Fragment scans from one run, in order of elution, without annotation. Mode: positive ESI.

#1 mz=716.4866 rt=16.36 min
70.065 0.047
115.087 0.237
184.073 1.000
716.485 0.228

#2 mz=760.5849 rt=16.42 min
184.074 1.000
603.534 0.050
760.584 0.250

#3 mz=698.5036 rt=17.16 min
95.085 0.047
109.101 0.052
121.101 0.026
138.022 0.216
156.033 1.000
402.267 0.324
416.247 0.185
434.258 0.110
698.502 0.419

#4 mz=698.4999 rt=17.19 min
95.085 0.058
109.101 0.036
156.033 1.000
279.232 0.071
402.267 0.287
416.247 0.172
434.257 0.100
698.501 0.374

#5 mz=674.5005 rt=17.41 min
95.085 0.030
109.102 0.024
138.022 0.326
156.033 1.000
265.253 0.032
374.238 0.035
376.253 0.059
390.232 0.122
392.246 0.200
408.242 0.140
410.258 0.174
672.486 0.063
674.502 0.145

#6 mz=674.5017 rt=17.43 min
95.085 0.022
138.022 0.318
156.033 1.000
265.252 0.038
374.236 0.047
390.231 0.060
392.247 0.274
408.241 0.064
410.257 0.255
672.487 0.030
674.501 0.160

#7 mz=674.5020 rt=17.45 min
138.022 0.316
156.032 1.000
157.035 0.040
265.252 0.034
374.237 0.045
390.232 0.032
392.246 0.279
408.242 0.025
410.256 0.204
674.500 0.120

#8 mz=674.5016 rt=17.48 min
138.022 0.314
156.032 1.000
265.253 0.046
374.236 0.043
392.246 0.374
410.257 0.306
674.500 0.183

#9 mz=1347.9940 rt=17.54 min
156.033 0.221
392.247 0.504
410.257 1.000
674.501 0.600

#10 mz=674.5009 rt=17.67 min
138.022 0.320
156.033 1.000
157.035 0.048
265.253 0.034
374.236 0.051
392.247 0.359
410.257 0.276
674.502 0.146

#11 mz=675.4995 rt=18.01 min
156.033 1.000
234.148 0.042
304.192 0.233
321.217 0.195
392.247 0.298
410.257 0.200
657.483 0.306

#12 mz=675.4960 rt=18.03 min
70.065 0.034
156.033 1.000
234.150 0.049
303.207 0.462
321.218 0.327
367.225 0.130
392.247 0.348
410.256 0.241
657.483 0.569

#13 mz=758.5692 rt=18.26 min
86.097 0.049
184.074 1.000
758.567 0.172

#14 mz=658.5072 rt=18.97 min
95.085 0.023
138.022 0.212
156.032 1.000
197.081 0.039
286.179 0.050
303.206 0.153
321.217 0.086
376.252 0.281
394.262 0.159
420.277 0.059
658.501 0.138

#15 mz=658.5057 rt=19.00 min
156.032 1.000
303.207 0.192
321.218 0.099
376.252 0.358
394.262 0.215
420.278 0.078
658.501 0.211

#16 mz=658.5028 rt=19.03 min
156.032 1.000
303.207 0.125
321.218 0.073
376.252 0.351
394.262 0.198
420.278 0.074
658.503 0.181

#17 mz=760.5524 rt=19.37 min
95.085 0.075
109.101 0.043
125.000 0.035
184.073 1.000
601.518 0.097
742.536 0.135
758.568 0.154

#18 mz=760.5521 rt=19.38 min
81.070 0.042
95.085 0.057
109.101 0.043
124.999 0.031
184.073 1.000
601.519 0.116
742.536 0.146
758.569 0.135

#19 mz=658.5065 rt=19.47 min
95.085 0.022
156.032 1.000
376.252 0.335
394.262 0.189
658.507 0.161

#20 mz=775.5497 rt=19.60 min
95.086 0.035
109.101 0.025
125.000 0.022
184.073 1.000
265.254 0.023
339.289 0.025
603.534 0.118
756.551 0.026

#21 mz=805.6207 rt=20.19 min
86.096 0.031
125.000 0.031
184.073 1.000
185.076 0.143
784.584 0.026
802.604 0.126

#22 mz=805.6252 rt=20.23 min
86.096 0.032
125.000 0.032
184.073 1.000
185.076 0.148
785.587 0.025
802.608 0.132
805.627 0.035

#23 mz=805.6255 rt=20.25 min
86.096 0.033
125.000 0.027
184.073 1.000
185.076 0.156
784.581 0.023
802.608 0.129
805.627 0.035

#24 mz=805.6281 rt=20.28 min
86.096 0.037
125.000 0.031
184.073 1.000
185.077 0.158
784.584 0.023
802.613 0.126
805.628 0.031

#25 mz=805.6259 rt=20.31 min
86.096 0.035
124.999 0.032
184.073 1.000
185.076 0.168
784.583 0.022
802.615 0.125

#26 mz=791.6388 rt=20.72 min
86.096 0.042
116.070 0.076
184.073 1.000
186.077 0.142
406.332 0.225
465.406 0.045
771.623 0.095
789.631 0.408

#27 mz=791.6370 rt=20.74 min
86.096 0.049
116.070 0.093
184.074 1.000
186.078 0.153
289.218 0.024
406.332 0.279
771.625 0.104
789.632 0.439

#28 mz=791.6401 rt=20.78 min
86.097 0.041
116.071 0.115
125.000 0.036
184.074 1.000
289.217 0.032
406.333 0.354
465.406 0.066
771.625 0.166
789.633 0.568

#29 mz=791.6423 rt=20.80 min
86.096 0.035
116.071 0.113
125.000 0.038
184.074 1.000
186.078 0.146
289.217 0.041
291.269 0.024
406.333 0.399
465.408 0.082
771.625 0.187
789.634 0.556

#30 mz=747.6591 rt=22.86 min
70.065 0.042
95.085 0.022
116.070 0.234
291.268 0.052
360.326 0.018
362.341 0.032
406.331 0.867
407.334 0.222
424.341 0.022
465.404 0.172
747.659 1.000

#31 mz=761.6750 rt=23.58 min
86.096 0.031
116.070 0.102
184.073 1.000
406.330 0.193
761.672 0.300

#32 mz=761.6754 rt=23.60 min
70.065 0.027
86.096 0.035
116.070 0.122
124.999 0.034
184.073 1.000
406.330 0.284
465.404 0.043
761.672 0.413

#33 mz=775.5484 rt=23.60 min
95.085 0.089
121.101 0.030
184.073 1.000
265.252 0.056
603.531 0.281
772.581 0.046

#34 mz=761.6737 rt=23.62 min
70.065 0.026
86.096 0.038
116.070 0.150
184.073 1.000
406.330 0.393
604.536 0.029
761.673 0.694

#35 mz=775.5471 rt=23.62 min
83.085 0.042
95.085 0.073
135.117 0.030
184.073 1.000
265.252 0.051
603.533 0.255

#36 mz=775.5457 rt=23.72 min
95.085 0.071
109.101 0.046
124.999 0.037
184.073 1.000
603.533 0.257

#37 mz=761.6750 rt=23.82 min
86.096 0.044
116.071 0.110
125.000 0.029
184.073 1.000
406.332 0.228
465.405 0.038
761.675 0.315

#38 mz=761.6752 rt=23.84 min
70.066 0.021
86.096 0.033
116.070 0.105
184.073 1.000
406.331 0.204
761.674 0.398

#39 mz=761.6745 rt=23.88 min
70.065 0.026
86.097 0.046
116.071 0.112
184.074 1.000
406.332 0.228
761.676 0.482

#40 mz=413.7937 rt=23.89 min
71.073 0.037
86.096 0.368
95.086 0.035
125.000 0.177
163.016 0.241
180.958 0.041
184.073 0.062
321.210 0.987
337.260 0.032
339.221 1.000
357.232 0.232

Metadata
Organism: Escherichia
MS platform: impact II
Sample: strain: Cnat-2-31; medium: agar; extract: Lyophilized
Title: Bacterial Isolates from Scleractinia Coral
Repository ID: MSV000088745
